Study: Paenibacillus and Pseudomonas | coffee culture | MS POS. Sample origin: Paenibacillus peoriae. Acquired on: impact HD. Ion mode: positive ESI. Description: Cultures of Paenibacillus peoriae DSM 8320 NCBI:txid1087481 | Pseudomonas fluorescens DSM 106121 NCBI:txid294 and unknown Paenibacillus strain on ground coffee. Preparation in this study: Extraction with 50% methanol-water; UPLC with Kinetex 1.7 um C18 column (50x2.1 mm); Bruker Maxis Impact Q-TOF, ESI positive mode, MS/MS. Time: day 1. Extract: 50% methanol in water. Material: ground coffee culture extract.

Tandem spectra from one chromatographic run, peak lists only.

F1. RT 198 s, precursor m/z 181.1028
MAIN PEAKS, > 20 %	111.0123 137.0331 152.0586
OTHER PEAKS, ≤ 20 %	80.9842 80.9958 83.0111 91.0068 94.0191 95.0141 105.0252 108.0330 109.0094 109.0322 110.0044 111.0496 120.0402 121.0314 122.0403 123.0142 123.0511 124.0226 125.0310 133.0332 134.0557 135.0542 136.0691 138.0413 139.0476 147.0550 150.0546 151.0519 153.0629 153.1063 165.0578 166.0769 181.1032

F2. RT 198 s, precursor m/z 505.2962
MAIN PEAKS, > 20 %	152.0721 180.0718 235.1206 505.2986
OTHER PEAKS, ≤ 20 %	70.0130 80.9837 83.0010 86.0484 95.9984 98.0511 110.0271 120.0395 136.0382 137.0214 141.0276 148.0418 153.0755 158.0827 163.0063 168.0690 188.0400 195.0576 209.1003 211.1166 233.1397 236.1208 253.1680 293.1377 329.1595 366.2628 406.2221 407.2248 486.1796 502.2137 503.2173 503.2778

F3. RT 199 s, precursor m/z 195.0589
MAIN PEAKS, > 20 %	110.0284 138.0288 195.0592
OTHER PEAKS, ≤ 20 %	68.9918 83.0112 108.0137 108.9963 111.0130 111.0321 123.0025 135.0550 139.0320 183.0375

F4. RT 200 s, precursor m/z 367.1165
MAIN PEAKS, > 20 %	163.0059
OTHER PEAKS, ≤ 20 %	88.9910 107.0036 108.0016 109.0104 116.9926 120.0387 130.0256 132.0415 135.0060 136.0086 136.0365 144.9923 145.9947 146.0236 159.0585 161.0291 164.0097 165.0116 188.0416 188.0753 189.0464 191.0432 205.0706 226.0629 241.0652 284.1072 308.1118 322.1290 323.1276 348.1094 350.1244 352.1468 365.1078 365.1425 365.1749

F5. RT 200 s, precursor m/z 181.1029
MAIN PEAKS, > 20 %	111.0124 123.0144 125.0310 137.0330 138.0400 151.0522 152.0599 181.1031
OTHER PEAKS, ≤ 20 %	68.9821 80.0015 83.0104 91.0056 95.0119 109.0326 110.0168 111.0479 116.9467 121.0350 122.0173 123.0489 128.0242 134.0245 135.0090 139.0492 148.0617 149.0711 153.0643 162.0639 164.0401 164.0655 164.9889 165.0539 166.0782 168.0380 179.0365 179.0852

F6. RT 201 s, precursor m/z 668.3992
MAIN PEAKS, > 20 %	86.0482 312.1024 397.1980 425.1940 426.1976 538.2849
OTHER PEAKS, ≤ 20 %	80.9831 87.0518 110.0276 120.0400 136.0373 157.0966 163.0060 184.0763 185.0993 199.1519 211.1160 227.1502 241.0592 244.1807 263.1209 284.1046 295.1497 311.1212 313.1029 372.1371 379.1786 398.2005 427.2040 510.2869 539.2895 651.2751 651.3739 665.2523 665.3227 666.3221

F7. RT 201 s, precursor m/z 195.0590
MAIN PEAKS, > 20 %	110.0288 138.0288 195.0591
OTHER PEAKS, ≤ 20 %	68.9921 83.0109 108.9971 111.0122 111.0320 123.0023 132.0411 139.0313 152.0612

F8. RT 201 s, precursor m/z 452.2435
MAIN PEAKS, > 20 %	110.0283
OTHER PEAKS, ≤ 20 %	80.9841 86.0481 92.9979 111.0298 120.0396 130.0269 138.0274 150.0562 155.0580 156.0421 159.0577 163.0066 176.0389 183.0829 183.1178 184.0649 190.0571 195.0598 197.1004 198.1190 209.0767 211.1184 222.0779 225.0988 227.0902 234.0798 253.1138 271.1237 338.1483 363.1917 408.1888 436.1660 449.2018 450.1833 452.2413

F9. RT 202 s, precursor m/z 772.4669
MAIN PEAKS, > 20 %	772.4665
OTHER PEAKS, ≤ 20 %	86.0472 110.0285 120.0407 136.0379 151.0410 156.0415 159.0601 163.0064 183.1177 190.0676 195.0565 211.1174 223.0826 230.1156 239.0950 290.1303 318.1282 342.2248 403.2272 404.2279 431.2208 432.2188 513.1999 613.3743 641.3644 659.3752 660.3771 754.4459 769.2687 769.3370 769.3760 769.4120 770.3346 770.3699 770.4890

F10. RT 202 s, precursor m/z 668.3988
MAIN PEAKS, > 20 %	86.0484 136.0378 163.0054 284.1050 312.1028 397.1999 398.2042 425.1951 426.1995 538.2863 665.2646 665.3124 666.3078
OTHER PEAKS, ≤ 20 %	110.0275 120.0402 137.0203 150.0558 177.0250 195.0588 199.1520 205.0686 219.0816 226.0923 227.1530 241.0590 245.0912 289.1395 307.1213 311.1464 317.1379 329.1619 340.1378 353.1766 380.1720 539.2892 653.2868

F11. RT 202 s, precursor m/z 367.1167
MAIN PEAKS, > 20 %	80.9834 163.0062 188.0429 365.1453
OTHER PEAKS, ≤ 20 %	98.0515 108.0003 110.0155 135.0066 144.0442 144.9919 146.0242 151.0401 160.0441 162.0571 176.0450 179.0864 202.0591 209.1032 216.0781 228.0756 241.0790 242.0925 256.0768 256.1120 258.0930 292.0798 306.0943 308.0851 309.1073 322.1270 323.1223 324.1075 348.1107 349.1448 350.1232 367.1206

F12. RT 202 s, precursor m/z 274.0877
MAIN PEAKS, > 20 %	146.0254 160.0422 186.0617 190.0555 200.0813 202.0588 214.0601 216.0744 228.0771 230.0582 230.0952 232.0749 256.0757 272.0726 272.1084 274.0892
OTHER PEAKS, ≤ 20 %	80.9843 111.9968 120.0391 122.0202 136.0388 137.0210 147.0537 148.0387 162.0238 164.0364 173.0489 174.0584 176.0403 184.0479 198.0650 201.0768 227.0885 229.0800 257.0802 257.1076
